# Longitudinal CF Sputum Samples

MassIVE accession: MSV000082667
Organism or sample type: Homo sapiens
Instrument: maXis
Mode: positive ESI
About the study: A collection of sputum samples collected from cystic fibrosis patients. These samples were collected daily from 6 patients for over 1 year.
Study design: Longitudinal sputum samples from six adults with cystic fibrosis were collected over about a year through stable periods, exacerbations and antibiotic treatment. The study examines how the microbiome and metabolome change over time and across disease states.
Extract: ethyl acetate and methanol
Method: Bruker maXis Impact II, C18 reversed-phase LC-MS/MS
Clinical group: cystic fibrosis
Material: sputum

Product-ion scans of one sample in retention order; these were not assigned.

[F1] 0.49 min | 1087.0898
166.085 11
922.009 100
923.011 17

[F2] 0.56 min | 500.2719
129.102 13
132.104 5
187.106 8
188.069 4
197.127 7
213.088 5
229.153 7
230.113 9
240.134 17
243.134 9
260.197 5
268.139 12
273.153 7
288.155 4
313.188 6
351.167 7
369.175 18
384.223 5
399.236 13
482.262 4
498.303 100
500.272 35

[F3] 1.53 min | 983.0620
152.026 6
221.078 6
244.058 6
265.111 8
267.120 8
388.009 6
525.278 7
550.558 9
580.968 8
713.992 7
734.870 7
746.018 6
788.026 10
841.777 7
842.292 7
893.028 7
909.540 10
922.009 100
923.010 17
936.387 6
975.373 7
976.565 9

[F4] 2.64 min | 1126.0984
146.061 16
188.068 77
189.076 16
203.023 8
205.097 100
206.100 27
278.114 10
327.091 7
438.243 7
504.299 8
538.250 8
585.121 8
604.242 7
643.924 7
832.706 7
837.212 7
906.328 7
922.015 58
922.234 11
923.016 8
955.309 8
1017.632 8

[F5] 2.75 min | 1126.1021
146.056 4
188.069 82
189.075 9
205.096 100
206.101 5
207.097 5
922.010 47
923.017 10
924.011 7
1124.521 5

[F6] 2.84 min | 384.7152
102.054 15
110.069 20
120.079 14
129.100 28
130.051 15
136.074 35
147.113 15
155.081 50
173.095 44
183.147 69
187.108 20
211.143 24
226.152 24
229.153 29
235.105 18
244.166 100
258.141 21
272.130 14
325.187 69
340.192 14
341.190 13
358.210 50

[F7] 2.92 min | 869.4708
229.156 6
244.124 7
253.126 5
325.178 4
357.178 6
369.146 5
426.243 5
449.214 5
460.249 6
497.223 5
498.305 5
500.261 5
501.363 6
502.384 5
529.797 5
530.272 6
568.354 6
628.323 11
663.866 6
860.932 5
867.538 4
869.472 100

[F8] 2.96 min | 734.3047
102.056 19
129.102 53
130.104 15
138.057 14
166.088 14
198.119 21
201.126 19
215.137 16
226.120 49
229.156 22
243.146 20
244.128 74
285.155 15
301.087 17
340.154 15
344.150 17
355.159 34
362.139 47
373.169 29
611.801 16
732.360 24
734.305 100

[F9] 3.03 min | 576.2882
102.054 17
104.054 19
110.073 18
116.070 22
129.104 43
130.085 19
173.090 15
215.137 26
217.086 23
229.116 17
229.154 28
230.156 18
243.133 18
262.118 15
271.176 20
273.118 16
312.156 16
346.193 19
348.169 26
386.196 16
574.312 20
576.290 100

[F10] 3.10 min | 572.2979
116.073 9
129.103 16
136.074 9
183.153 9
201.123 13
203.101 21
215.137 14
217.079 11
229.155 100
230.155 14
231.099 16
245.078 16
245.190 9
328.223 12
344.174 10
442.228 21
464.726 10
465.215 9
507.265 9
543.283 9
570.331 13
572.305 28

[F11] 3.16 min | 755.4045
200.101 16
230.112 93
273.156 38
297.155 15
313.187 19
325.149 34
327.200 21
342.177 15
343.198 60
372.221 14
385.221 22
398.240 18
413.213 30
427.229 16
438.236 31
481.280 16
498.300 38
499.307 19
509.273 17
526.298 100
527.299 18
755.403 53

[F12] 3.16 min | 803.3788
229.156 20
230.114 17
280.164 18
311.131 19
415.256 73
424.221 21
442.226 20
472.275 23
537.190 17
555.202 37
559.307 31
560.312 20
573.221 41
650.282 22
658.304 18
668.286 86
669.286 28
686.298 76
687.315 19
785.364 25
801.445 26
803.377 100

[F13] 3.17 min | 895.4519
203.105 8
215.137 5
230.115 8
263.136 5
325.188 5
392.212 3
413.234 5
453.285 3
483.218 5
484.223 3
527.286 3
665.347 7
665.398 4
666.377 3
676.329 11
677.329 5
693.357 29
694.358 8
849.415 3
892.406 4
893.406 4
895.451 100

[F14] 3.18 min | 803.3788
185.091 24
201.124 18
229.157 20
242.112 25
245.074 18
311.138 21
337.185 19
371.120 19
389.130 25
415.254 80
424.216 34
442.225 21
472.275 29
555.205 43
559.304 40
573.208 30
650.279 28
668.287 100
669.289 27
686.297 61
687.303 18
803.373 75

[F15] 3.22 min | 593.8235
118.083 26
129.103 32
136.075 23
187.108 36
201.122 25
215.140 33
229.117 100
229.154 33
243.132 36
247.127 26
316.144 24
406.733 24
466.767 44
508.771 22
526.277 22
535.283 43
535.778 49
536.283 20
591.348 33
592.276 34
592.311 38
593.817 31

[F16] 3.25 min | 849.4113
229.116 5
229.151 10
230.115 7
243.131 8
244.086 6
257.122 4
279.169 6
343.187 6
348.168 15
372.173 5
502.252 32
503.243 6
503.279 4
561.252 5
572.307 5
607.351 5
609.325 7
807.997 8
846.446 5
846.503 4
847.434 6
849.409 100

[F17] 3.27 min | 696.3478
215.140 18
216.098 28
244.090 41
357.174 53
358.185 16
481.212 100
482.218 25
497.231 15
514.260 25
515.231 16
567.278 16
574.312 18
596.304 19
613.324 25
674.342 27
674.851 22
684.364 15
687.337 19
693.349 26
694.329 22
694.420 68
696.349 93

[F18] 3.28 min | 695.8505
215.138 17
244.093 50
271.174 11
351.203 14
357.178 38
437.187 11
438.232 11
481.206 14
497.233 18
514.258 25
544.300 12
574.309 14
574.811 13
596.303 12
613.331 26
614.336 13
667.337 12
674.351 18
674.846 17
684.367 27
693.325 14
695.850 100

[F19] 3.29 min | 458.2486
86.095 40
120.079 37
129.103 51
136.076 52
150.057 27
171.112 35
185.163 39
199.180 42
200.141 62
201.124 85
215.138 98
216.098 29
217.080 38
228.132 25
229.119 90
229.156 100
230.156 26
233.150 30
243.132 46
249.127 40
323.187 31
330.166 33

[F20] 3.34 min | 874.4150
201.123 9
228.131 6
229.154 22
355.154 6
392.214 9
401.202 100
402.205 26
456.210 13
474.219 10
502.246 13
503.249 8
628.328 13
642.298 6
644.281 7
757.333 12
758.346 7
838.392 7
871.457 13
872.393 7
872.433 8
872.473 11
874.411 51

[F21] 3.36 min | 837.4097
229.154 21
244.091 9
301.112 15
306.139 12
323.170 13
369.177 13
386.203 11
424.147 10
441.171 16
452.212 13
458.203 12
498.223 17
515.243 22
538.253 9
623.280 14
629.323 16
655.311 12
794.403 15
820.380 30
821.396 10
834.921 9
837.409 100

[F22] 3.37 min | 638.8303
115.086 33
187.107 56
215.141 66
229.119 52
229.154 67
230.111 50
243.132 63
264.100 34
339.165 34
342.201 61
382.207 98
400.219 77
413.215 45
414.233 63
440.249 36
481.274 71
526.296 91
635.306 42
636.280 46
636.355 60
637.312 46
638.828 100

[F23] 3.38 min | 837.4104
215.139 9
229.155 17
301.119 7
323.173 11
386.209 9
441.172 29
458.204 7
515.245 15
606.250 10
614.348 14
615.348 9
623.272 10
629.323 11
638.281 8
655.311 12
672.333 13
794.404 23
795.407 8
820.390 24
821.390 9
834.923 7
837.407 100

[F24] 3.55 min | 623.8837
120.079 6
129.101 7
156.077 19
166.085 7
201.120 8
215.136 18
229.155 19
233.162 6
245.076 6
261.157 17
279.129 6
280.131 9
343.161 7
343.197 8
346.140 10
358.167 8
361.165 9
390.196 8
496.357 6
621.324 21
622.322 15
623.884 100

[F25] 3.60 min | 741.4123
159.090 5
171.112 5
183.150 7
211.143 6
215.139 6
229.117 6
229.154 9
270.110 6
287.133 6
326.172 5
398.164 16
400.215 18
469.240 7
483.254 6
497.234 14
511.248 22
512.253 6
582.326 15
610.319 32
611.319 9
628.327 15
741.414 100

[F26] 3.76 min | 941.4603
211.143 10
293.113 5
298.177 5
374.209 9
411.260 10
503.250 23
504.250 9
531.213 17
532.211 5
560.267 6
574.314 9
575.329 5
685.353 6
703.359 11
704.359 5
741.343 100
742.348 41
743.359 7
760.395 5
761.388 5
941.459 72

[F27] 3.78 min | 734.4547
120.081 64
159.094 32
187.108 40
201.121 43
213.158 65
215.138 30
229.154 46
235.119 87
243.127 30
245.128 31
306.153 39
342.202 83
391.244 54
415.257 89
419.239 89
420.238 32
490.274 71
550.332 100
551.333 32
562.315 32
603.359 44
734.451 88

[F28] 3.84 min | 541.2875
110.070 81
120.079 83
129.103 39
132.102 36
136.074 32
159.091 30
169.097 31
182.080 33
201.124 46
229.121 33
229.153 70
233.162 67
244.091 31
245.132 49
245.184 45
249.120 32
251.148 45
261.157 36
263.136 72
286.177 100
295.166 42
474.264 31

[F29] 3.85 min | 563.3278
86.098 59
110.069 32
120.082 78
129.101 50
136.074 41
157.096 31
159.092 30
173.130 98
185.092 68
201.123 86
213.088 28
217.133 100
223.108 56
231.106 28
245.126 93
280.168 34
287.136 32
302.147 30
314.150 65
320.160 35
332.162 49
415.254 33

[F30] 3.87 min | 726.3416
129.101 17
159.092 9
185.164 5
213.160 11
215.139 7
229.154 14
247.108 6
263.141 5
338.150 6
357.154 7
377.145 6
429.198 10
429.232 6
456.284 6
471.199 5
500.262 6
542.233 12
543.237 6
698.278 6
723.346 12
724.338 10
726.338 100
